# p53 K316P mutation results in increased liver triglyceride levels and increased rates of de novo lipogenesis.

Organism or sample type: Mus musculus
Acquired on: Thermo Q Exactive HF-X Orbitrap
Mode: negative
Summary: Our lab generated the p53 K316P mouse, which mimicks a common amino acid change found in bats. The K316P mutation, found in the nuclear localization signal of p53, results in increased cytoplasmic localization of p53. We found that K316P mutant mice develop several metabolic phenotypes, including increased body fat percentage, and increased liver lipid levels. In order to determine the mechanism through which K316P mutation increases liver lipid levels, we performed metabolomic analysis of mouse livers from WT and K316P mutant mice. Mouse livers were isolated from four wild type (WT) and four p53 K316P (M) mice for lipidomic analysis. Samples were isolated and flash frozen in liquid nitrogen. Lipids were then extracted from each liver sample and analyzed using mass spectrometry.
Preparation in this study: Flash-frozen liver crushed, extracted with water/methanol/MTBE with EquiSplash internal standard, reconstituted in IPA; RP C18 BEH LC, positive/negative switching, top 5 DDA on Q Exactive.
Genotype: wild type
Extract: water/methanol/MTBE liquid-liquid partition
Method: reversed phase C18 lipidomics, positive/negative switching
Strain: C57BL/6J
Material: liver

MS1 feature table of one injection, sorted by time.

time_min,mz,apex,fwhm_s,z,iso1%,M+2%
1.61,355.000,8.3e4,13,-,-,-
1.61,452.999,8.0e4,12,-,-,-
1.63,308.223,1.1e5,22,-,-,-
1.63,481.011,8.7e4,12,-,-,-
1.63,457.011,6.8e4,7,-,-,-
1.65,431.184,3.3e5,13,-,-,-
1.65,360.276,2.7e5,17,-,-,-
1.65,622.481,1.8e5,23,-,-,-
1.65,421.156,1.1e5,10,-,-,-
1.65,310.178,9.8e4,26,-,-,-
1.65,323.013,9.7e4,17,-,-,-
1.65,385.224,9.4e4,13,-,-,-
1.65,492.991,8.2e4,24,-,-,-
1.68,482.350,1.9e5,23,-,-,-
1.68,1265.982,1.0e5,15,-,-,-
1.68,651.057,8.8e4,12,-,-,-
1.68,244.984,7.5e4,9,-,-,-
1.68,471.007,7.2e4,10,-,-,-
1.70,305.224,1.3e5,15,-,-,-
1.70,843.066,1.2e5,22,-,-,-
1.70,282.981,1.0e5,18,-,-,-
1.70,525.018,9.9e4,19,-,-,-
1.70,415.019,8.8e4,14,-,-,-
1.70,358.995,8.6e4,18,-,-,-
1.70,514.375,8.5e4,10,-,-,-
1.70,350.989,8.0e4,18,-,-,-
1.70,268.986,6.7e4,23,-,-,-
1.72,863.544,3.9e5,17,-,-,-
1.72,331.022,1.2e5,27,-,-,-
1.72,329.004,7.2e4,15,-,-,-
1.72,220.984,7.0e4,12,-,-,-
1.74,218.732,2.8e5,46,-,-,-
1.74,529.387,1.3e5,20,-,-,-
1.74,332.998,1.2e5,36,-,-,-
1.74,467.014,1.1e5,14,-,-,-
1.76,298.157,2.0e5,31,-,-,-
1.76,680.036,1.1e5,24,-,-,-
1.76,350.247,8.6e4,6,-,-,-
1.76,276.991,8.5e4,23,-,-,-
1.76,361.279,8.5e4,10,-,-,-
1.76,278.987,7.5e4,25,-,-,-
1.78,483.313,2.5e5,18,-,-,-
1.78,669.053,1.2e5,11,-,-,-
1.78,324.991,1.0e5,13,-,-,-
1.78,347.013,7.9e4,6,-,-,-
1.78,353.004,7.8e4,10,-,-,-
1.80,441.253,1.8e5,19,-,-,-
1.80,451.002,1.0e5,11,-,-,-
1.80,660.169,9.3e4,9,-,-,-
1.80,247.000,8.3e4,9,-,-,-
1.80,302.031,7.8e4,23,-,-,-
1.80,505.011,7.6e4,11,-,-,-
1.82,297.153,1.1e6,23,-,-,-
1.82,353.201,5.6e5,32,1,19,-
1.82,356.998,1.2e5,59,-,-,-
1.82,373.011,1.1e5,24,-,-,-
1.82,235.926,8.7e4,9,-,-,-
1.82,316.984,8.6e4,27,-,-,-
1.82,229.073,5.5e4,9,-,-,-
1.84,1075.076,1.3e5,11,-,-,-
1.84,411.006,1.1e5,28,-,-,-
1.84,527.015,7.3e4,14,-,-,-
1.87,1091.755,1.6e5,135,-,-,-
1.87,608.466,1.3e5,24,-,-,-
1.87,257.005,1.1e5,23,-,-,-
1.87,298.993,9.3e4,35,-,-,-
1.87,285.207,6.8e4,17,-,-,-
1.89,277.185,2.4e5,15,-,-,-
1.89,1228.830,1.5e5,24,-,-,-
1.89,233.155,1.3e5,13,-,-,-
1.89,415.001,1.1e5,10,-,-,-
1.91,470.349,5.8e5,24,1,31,-
1.91,430.995,1.0e5,14,-,-,-
1.91,420.992,9.5e4,18,-,-,-
1.91,634.481,8.7e4,12,-,-,-
1.95,636.496,1.4e5,24,-,-,-
1.95,304.984,1.3e5,19,-,-,-
1.95,425.259,1.3e5,46,-,-,-
1.95,485.279,1.2e5,23,-,-,-
1.95,519.027,1.2e5,20,-,-,-
1.95,454.995,1.2e5,9,-,-,-
1.95,480.992,8.5e4,15,-,-,-
1.95,461.004,8.3e4,6,-,-,-
1.95,463.020,7.7e4,10,-,-,-
1.95,310.994,6.9e4,19,-,-,-
1.95,445.010,6.6e4,14,-,-,-
1.97,293.180,1.5e6,34,1,18,6
1.97,484.365,9.8e5,26,1,28,8
1.97,279.164,4.1e5,26,-,-,-
1.97,321.211,3.9e5,14,-,-,-
1.97,381.232,2.0e5,52,-,-,-
1.97,586.316,1.9e5,18,-,-,-
1.97,864.526,1.5e5,21,-,-,-
1.97,493.366,1.3e5,26,-,-,-
1.97,305.003,1.1e5,17,-,-,-
1.97,401.004,9.5e4,9,-,-,-
1.97,360.991,7.4e4,7,-,-,-
1.99,319.001,1.1e5,10,-,-,-
1.99,355.020,1.1e5,8,-,-,-
1.99,367.216,8.8e4,13,-,-,-
